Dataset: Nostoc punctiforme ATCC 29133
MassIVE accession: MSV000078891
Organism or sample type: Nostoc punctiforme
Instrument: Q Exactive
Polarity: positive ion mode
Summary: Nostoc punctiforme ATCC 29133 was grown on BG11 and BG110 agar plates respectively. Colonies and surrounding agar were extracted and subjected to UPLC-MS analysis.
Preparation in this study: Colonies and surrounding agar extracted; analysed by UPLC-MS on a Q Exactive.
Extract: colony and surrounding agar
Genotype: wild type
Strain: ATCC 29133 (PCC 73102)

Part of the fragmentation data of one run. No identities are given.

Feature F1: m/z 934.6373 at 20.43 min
(219.1738, 9),(259.1679, 23),(260.1714, 7),(415.1730, 100),(416.1764, 20),(471.2354, 76),(472.2395, 22),(527.2980, 82),(528.3011, 24),(563.2245, 32),(564.2289, 12),(581.2357, 29),(582.2380, 10),(583.3593, 11),(584.3662, 4),(619.2877, 24),(620.2912, 8),(637.2982, 6),(639.4235, 9),(640.4186, 4),(675.3504, 23),(676.3502, 8),(731.4120, 18),(732.4125, 9)

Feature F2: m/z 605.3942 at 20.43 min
(92.0388, 1),(355.0779, 1),(467.2049, 9),(468.2054, 6),(469.2029, 3),(499.3157, 11),(500.3180, 4),(513.3315, 21),(514.3350, 8),(547.2690, 4),(605.3938, 100)

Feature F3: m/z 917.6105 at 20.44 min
(219.1738, 5),(259.1681, 100),(260.1714, 27),(415.1733, 77),(416.1767, 16),(467.2036, 6),(471.2358, 52),(472.2382, 13),(527.2983, 51),(528.3029, 15),(563.2250, 23),(564.2281, 7),(581.2352, 5),(583.3568, 4),(619.2876, 13),(620.2931, 4),(675.3494, 12),(676.3533, 5),(731.4114, 10),(732.4133, 5)

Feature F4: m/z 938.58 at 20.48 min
(82.8866, 2),(415.1729, 3),(416.1786, 9),(471.2384, 3),(472.2408, 8),(528.2980, 4),(529.3100, 7),(564.2288, 3),(582.2487, 2),(661.4049, 13),(733.4135, 3),(938.5794, 100)

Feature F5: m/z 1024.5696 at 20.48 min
(467.2029, 6),(937.5759, 8),(938.5794, 11),(939.5909, 100),(940.5938, 66),(941.5937, 6)

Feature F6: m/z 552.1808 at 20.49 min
(355.0781, 13),(467.2029, 100),(468.2061, 31),(469.2049, 7),(550.6263, 23)

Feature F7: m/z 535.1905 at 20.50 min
(355.0780, 14),(467.2029, 100),(468.2059, 25)

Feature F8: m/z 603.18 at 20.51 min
(355.0783, 11),(467.2030, 100),(468.2063, 25)

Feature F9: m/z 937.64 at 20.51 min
(176.9160, 6),(219.1726, 9),(241.0889, 7),(278.2972, 6),(415.1741, 100),(416.1768, 95),(417.1797, 12),(445.8916, 7),(467.2054, 8),(471.2364, 74),(472.2387, 79),(473.2415, 10),(527.2982, 72),(528.3022, 97),(529.3113, 34),(563.2256, 35),(564.2329, 35),(582.2451, 12),(620.2947, 38),(637.4112, 12),(661.4036, 11),(676.3526, 27),(731.4042, 8),(732.4158, 34),(733.4231, 9)

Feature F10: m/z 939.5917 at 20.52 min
(92.0459, 2),(467.2032, 1),(661.4103, 1),(937.5742, 8),(939.5905, 100)

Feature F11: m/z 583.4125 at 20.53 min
(67.0549, 4),(109.1012, 100),(110.1045, 7),(119.0855, 5),(127.1115, 17),(133.0645, 22),(139.1114, 4),(145.1006, 4),(157.1007, 6),(158.9639, 4),(203.1424, 19),(209.1321, 5),(226.9506, 16),(243.9408, 7),(581.2769, 7)

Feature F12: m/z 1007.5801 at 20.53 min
(467.2030, 10),(937.5745, 10),(938.5804, 13),(939.5916, 100),(940.5944, 63),(941.5966, 6)
